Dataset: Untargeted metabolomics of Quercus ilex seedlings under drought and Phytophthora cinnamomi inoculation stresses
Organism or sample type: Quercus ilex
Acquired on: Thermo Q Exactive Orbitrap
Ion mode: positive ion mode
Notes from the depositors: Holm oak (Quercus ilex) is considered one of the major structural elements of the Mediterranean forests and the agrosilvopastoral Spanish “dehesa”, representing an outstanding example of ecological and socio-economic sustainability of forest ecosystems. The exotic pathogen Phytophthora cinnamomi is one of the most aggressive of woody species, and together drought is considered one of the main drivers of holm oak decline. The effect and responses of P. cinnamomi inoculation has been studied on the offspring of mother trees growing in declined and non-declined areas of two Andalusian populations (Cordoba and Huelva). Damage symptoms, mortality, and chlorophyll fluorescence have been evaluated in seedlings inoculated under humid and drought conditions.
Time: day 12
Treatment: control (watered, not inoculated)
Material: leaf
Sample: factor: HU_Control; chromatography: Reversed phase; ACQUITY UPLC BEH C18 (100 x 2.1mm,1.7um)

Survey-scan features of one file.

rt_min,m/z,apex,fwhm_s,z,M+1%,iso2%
3.56,467.0811,1.3e6,7,1,21,-
3.57,203.1274,2.1e6,3,1,12,-
3.58,415.1202,1.7e6,3,1,14,-
3.58,172.9764,1.5e6,40,-,-,-
3.59,395.1441,2.4e6,3,1,18,-
3.60,361.1098,2.5e6,3,1,14,-
3.60,227.0909,2.2e6,3,1,12,-
3.61,213.0754,4.0e6,3,1,11,-
3.63,133.0645,1.3e6,5,1,9,-
3.64,325.1252,2.0e6,3,1,17,-
3.64,581.1644,3.1e6,3,1,33,8
3.65,563.1539,6.0e6,3,1,32,8
3.65,213.1118,4.6e6,3,1,13,-
3.65,413.1046,2.0e6,3,1,19,-
3.65,258.1696,1.5e6,3,1,15,-
3.66,427.1567,2.0e6,3,1,18,-
3.67,189.0519,5.9e6,3,1,10,-
3.67,357.2854,4.6e6,3,1,19,-
3.67,102.9700,1.5e6,149,-,-,-
3.67,121.0281,1.4e6,3,-,-,-
3.67,435.0914,1.3e6,4,1,24,-
3.70,389.1411,3.3e6,3,1,17,-
3.71,209.1533,1.1e7,3,1,15,-
3.71,429.2087,6.0e6,3,1,21,4
3.71,151.1114,1.8e6,3,1,12,-
3.71,209.1143,1.7e6,3,1,12,-
3.71,232.1903,1.6e6,3,1,14,-
3.71,227.1248,1.5e6,3,1,11,-
3.71,133.1009,1.4e6,3,1,12,-
3.71,595.1436,4.0e6,3,1,31,10
3.71,305.0651,2.4e6,5,1,17,-
3.72,315.0705,3.6e6,7,1,13,-
3.72,134.9962,3.3e6,13,-,-,-
3.72,169.0492,3.3e6,4,1,8,-
3.72,115.0751,2.3e6,3,1,8,-
3.72,101.0595,1.6e6,4,-,-,-
3.72,165.0907,1.5e6,3,1,11,-
3.72,153.0179,1.4e6,7,-,-,-
3.72,155.0674,1.3e6,3,-,-,-
3.72,551.1361,2.0e6,3,1,25,-
3.72,265.1430,2.0e6,3,1,18,-
3.73,281.1468,4.3e6,3,1,12,-
3.73,259.1648,3.5e6,3,1,15,-
3.73,375.1067,2.5e6,5,1,22,-
3.73,342.1753,3.5e6,3,1,14,-
3.73,243.1699,3.3e6,6,1,13,-
3.73,311.0521,1.6e6,3,1,18,-
3.74,227.0910,2.4e6,3,1,12,-
3.74,195.0650,1.9e6,3,1,11,-
3.74,391.1568,1.9e6,5,1,17,-
3.75,265.1518,2.3e6,6,1,13,-
3.75,425.1046,1.7e6,3,1,18,-
3.75,181.9868,1.6e6,62,-,-,-
3.75,420.1494,1.4e6,3,1,20,-
3.75,221.0781,8.8e6,3,1,11,-
3.75,199.0962,5.0e6,3,1,11,-
3.75,244.1539,2.7e6,3,1,13,-
3.76,405.1724,1.5e6,3,1,17,-
3.77,351.1044,3.6e6,5,1,18,-
3.77,346.1491,3.6e6,3,1,16,-
3.77,116.9857,1.1e7,14,-,-,-
3.77,441.1359,1.4e6,6,1,24,-
3.78,294.1784,3.7e6,3,1,13,-
3.78,272.1964,3.0e6,3,1,15,-
3.78,162.0546,2.2e6,3,-,-,-
3.78,154.0860,2.1e6,3,1,8,-
3.78,275.0909,1.7e6,3,1,17,-
3.78,209.1533,8.7e6,3,1,14,-
3.78,304.1386,5.8e6,3,1,13,-
3.78,326.1205,2.8e6,3,1,15,-
3.78,267.1562,1.5e6,3,1,14,-
3.78,601.1306,1.4e6,3,1,33,-
3.78,303.1222,1.3e6,3,1,16,-
3.79,137.0595,3.8e6,3,1,10,-
3.79,123.0438,4.5e6,3,1,9,-
3.79,163.0386,1.3e6,4,-,-,-
3.80,485.1281,3.0e6,3,1,23,-
3.80,502.1546,2.5e6,3,1,23,-
3.80,507.1101,1.0e7,3,1,24,5
3.81,479.1726,5.1e6,3,1,20,4
3.81,265.1406,1.3e6,3,1,13,-
3.82,443.1516,4.5e6,3,1,21,-
3.82,165.0543,1.4e6,3,-,-,-
3.83,134.9962,3.6e6,15,-,-,-
3.83,227.0910,3.1e6,3,1,13,-
3.84,205.1221,7.3e6,3,1,14,-
3.84,179.0336,6.7e6,3,1,10,-
3.84,263.1249,1.6e6,3,1,15,-
3.84,183.0649,1.3e6,3,1,10,-
3.84,223.1325,3.5e6,3,1,13,-
3.84,463.1565,3.2e6,3,1,22,-
3.86,167.0701,2.4e6,4,1,9,-
3.86,229.1067,1.6e6,3,1,11,-
3.86,251.0885,1.5e6,3,1,15,-
3.86,211.0962,1.5e6,3,1,12,-
3.86,199.0574,4.5e6,3,1,8,-
3.87,427.1204,3.6e6,3,1,20,-
3.89,867.2117,3.7e6,4,1,50,15
3.89,222.0757,4.2e6,3,1,12,-
3.89,406.1102,4.1e6,3,1,19,-
